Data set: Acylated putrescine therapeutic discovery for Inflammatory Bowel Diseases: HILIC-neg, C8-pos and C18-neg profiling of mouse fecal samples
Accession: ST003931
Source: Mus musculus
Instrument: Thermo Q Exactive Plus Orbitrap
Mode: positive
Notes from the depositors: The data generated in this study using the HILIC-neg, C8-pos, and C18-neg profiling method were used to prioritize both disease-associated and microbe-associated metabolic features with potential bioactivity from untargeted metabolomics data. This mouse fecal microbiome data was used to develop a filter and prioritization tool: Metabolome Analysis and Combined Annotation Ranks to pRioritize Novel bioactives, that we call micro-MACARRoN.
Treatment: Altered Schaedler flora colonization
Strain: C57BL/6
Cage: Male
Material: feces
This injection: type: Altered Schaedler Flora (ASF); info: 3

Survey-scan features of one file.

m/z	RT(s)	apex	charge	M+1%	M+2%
961.264	709	2.0e5	1	90	-
897.718	710	2.6e5	1	35	-
961.932	710	2.4e5	-	-	-
961.598	710	3.1e5	1	27	-
895.714	711	1.2e6	1	63	-
718.649	712	3.1e5	1	56	-
396.370	712	5.9e5	-	-	-
296.921	712	2.3e5	-	-	-
675.607	712	2.3e5	1	55	-
230.248	712	2.2e5	-	-	-
845.699	713	6.5e5	1	52	23
713.563	713	3.1e5	-	-	-
397.383	714	5.0e5	1	34	-
804.780	714	4.1e5	1	62	23
710.680	714	3.8e5	1	52	-
551.503	714	2.2e5	1	37	-
863.789	715	2.4e5	-	-	-
922.733	715	6.0e5	1	42	-
787.753	715	3.3e5	1	60	-
227.183	715	3.1e5	-	-	-
921.730	716	9.5e5	-	-	-
720.664	716	8.2e5	1	58	-
727.578	717	2.8e5	-	-	-
871.714	719	6.4e5	-	-	-
864.801	719	1.2e6	1	64	20
687.597	719	4.0e5	-	-	-
872.718	719	3.8e5	-	-	-
701.563	719	3.6e5	1	48	15
926.816	720	9.3e5	1	62	-
647.574	720	2.5e5	-	-	-
931.772	720	4.9e5	1	62	21
888.801	720	2.4e5	-	-	-
719.727	720	2.3e5	-	-	-
830.795	721	3.0e5	1	59	24
741.709	721	2.1e5	-	-	-
838.786	723	5.7e5	1	55	19
843.741	723	2.3e5	1	58	-
898.734	724	3.2e5	1	48	15
890.817	724	7.9e5	1	61	25
897.731	725	5.3e5	-	-	-
668.634	725	1.1e6	1	54	14
673.589	726	8.8e5	1	49	14
662.681	727	3.5e5	1	56	13
768.723	727	6.7e5	-	-	-
769.726	728	3.1e5	1	30	-
734.681	729	6.2e5	1	56	15
741.594	729	2.0e5	1	61	-
1054.297	729	5.2e5	-	-	-
1056.296	729	5.0e5	1	69	41
755.724	729	2.2e5	-	-	-
352.321	729	4.3e5	-	-	-
876.671	729	2.3e5	1	39	-
870.712	730	5.6e5	1	70	27
1055.297	730	5.0e5	-	-	-
916.832	730	5.8e5	1	64	24
875.667	730	3.5e5	-	-	-
923.746	730	3.3e5	1	60	31
761.575	730	2.2e5	1	45	-
715.578	731	9.0e5	1	52	-
687.605	731	1.2e6	1	52	16
710.672	731	4.1e5	-	-	-
912.687	731	2.5e5	1	62	-
385.383	731	2.3e5	1	35	-
656.634	731	2.1e5	-	-	-
661.589	732	2.6e5	-	-	-
832.812	733	3.7e5	1	62	26
815.785	733	2.9e5	1	54	24
866.817	733	2.7e5	1	66	24
857.757	734	9.9e5	1	58	19
928.833	735	8.3e5	1	61	-
713.620	735	6.5e5	1	53	17
933.788	735	4.9e5	1	55	22
383.367	738	1.1e6	1	31	-
853.704	738	8.1e5	1	59	20
852.696	738	2.7e5	-	-	-
831.722	739	1.0e6	1	61	18
883.773	739	8.6e5	1	57	19
431.352	739	5.9e5	1	30	-
842.774	739	3.9e5	-	-	-
869.678	739	2.2e5	-	-	-
892.833	739	2.1e5	-	-	-
847.730	739	3.1e5	1	73	27
843.778	740	2.4e5	-	-	-
769.741	741	5.0e5	1	51	-
747.759	741	3.2e5	1	57	18
764.785	742	2.4e5	1	58	14
679.639	743	3.2e5	1	50	18
710.681	743	6.9e5	1	53	15
717.594	743	3.2e5	1	52	-
675.605	743	1.0e6	-	-	-
399.399	743	3.8e5	1	34	-
684.665	743	2.3e5	-	-	-
670.650	744	6.2e5	1	51	-
676.608	744	5.5e5	1	25	-
909.788	744	6.7e5	1	56	-
722.681	748	3.1e5	1	57	17
795.757	748	2.4e5	1	47	-
727.636	748	4.4e5	1	56	17
783.756	750	3.0e5	-	-	-
761.774	750	2.4e5	1	51	-
930.849	750	3.9e5	1	70	22
317.324	750	2.7e5	-	-	-
935.804	751	2.5e5	-	-	-
689.621	751	2.4e5	1	53	-
843.816	754	2.2e5	-	-	-
860.843	754	3.3e5	1	56	22
885.788	754	2.9e5	-	-	-
880.833	754	4.8e5	1	63	24
677.621	758	2.3e5	1	45	-
920.859	759	4.3e5	1	68	28
925.814	759	2.7e5	1	71	25
906.848	761	2.1e5	1	71	-
698.682	763	3.4e5	1	52	-
797.772	763	3.0e5	1	57	-
704.640	763	3.0e5	-	-	-
703.636	764	5.1e5	-	-	-
922.874	769	4.2e5	1	72	29
927.829	769	2.7e5	1	69	-
397.382	770	2.2e5	-	-	-
297.223	775	2.5e5	-	-	-
724.697	776	2.4e5	1	48	-
744.759	780	3.9e5	-	-	-
745.763	781	2.0e5	1	28	-
369.352	783	2.3e5	-	-	-
413.266	784	2.4e5	1	22	-
252.045	785	2.5e5	-	-	-
356.909	790	2.1e5	-	-	-
258.206	791	7.7e5	-	-	-
910.838	796	7.8e5	1	72	-
306.277	796	6.9e5	-	-	-
915.793	796	5.6e5	1	67	24
332.948	796	2.8e5	-	-	-
417.369	797	5.1e5	-	-	-
376.297	799	2.5e5	-	-	-
993.876	801	4.6e5	-	-	-
988.921	802	5.8e5	-	-	-
989.924	803	4.7e5	1	40	-
994.880	803	3.2e5	-	-	-
412.863	803	3.1e5	-	-	-
344.875	804	3.5e5	-	-	-
361.327	805	7.5e5	-	-	-
746.775	805	2.7e5	1	54	19
270.243	807	2.4e5	-	-	-
772.791	809	4.2e5	1	59	20
330.068	810	2.2e5	-	-	-
366.029	811	2.2e5	-	-	-
326.931	812	3.5e5	-	-	-
350.892	812	7.5e5	1	9	-
246.944	812	5.5e5	-	-	-
409.383	812	3.4e5	1	36	-
294.920	812	3.2e5	-	-	-
288.922	812	9.7e5	-	-	-
232.928	812	2.1e5	-	-	-
990.937	813	6.5e5	1	78	32
995.892	813	4.2e5	1	83	33
442.922	813	2.5e5	-	-	-
238.067	814	4.5e5	-	-	-
480.850	816	2.5e5	-	-	-
912.853	817	2.9e5	1	68	20
258.944	819	2.5e5	-	-	-
370.387	820	4.8e5	-	-	-
264.961	820	3.0e5	-	-	-
243.215	820	8.4e5	-	-	-
278.245	820	4.2e5	-	-	-
418.880	820	4.5e5	-	-	-
280.188	820	2.9e5	-	-	-
315.337	820	2.8e5	-	-	-
257.267	821	4.7e5	-	-	-
298.042	822	4.7e5	-	-	-
220.934	823	8.2e5	-	-	-
222.994	830	4.5e5	-	-	-
409.383	850	2.9e5	-	-	-
1056.983	859	6.5e5	1	83	35
1061.939	861	2.3e5	1	78	-
282.905	864	4.5e5	1	6	-
228.933	865	3.1e5	-	-	-
350.892	865	2.1e5	-	-	-
296.921	865	2.4e5	1	8	-
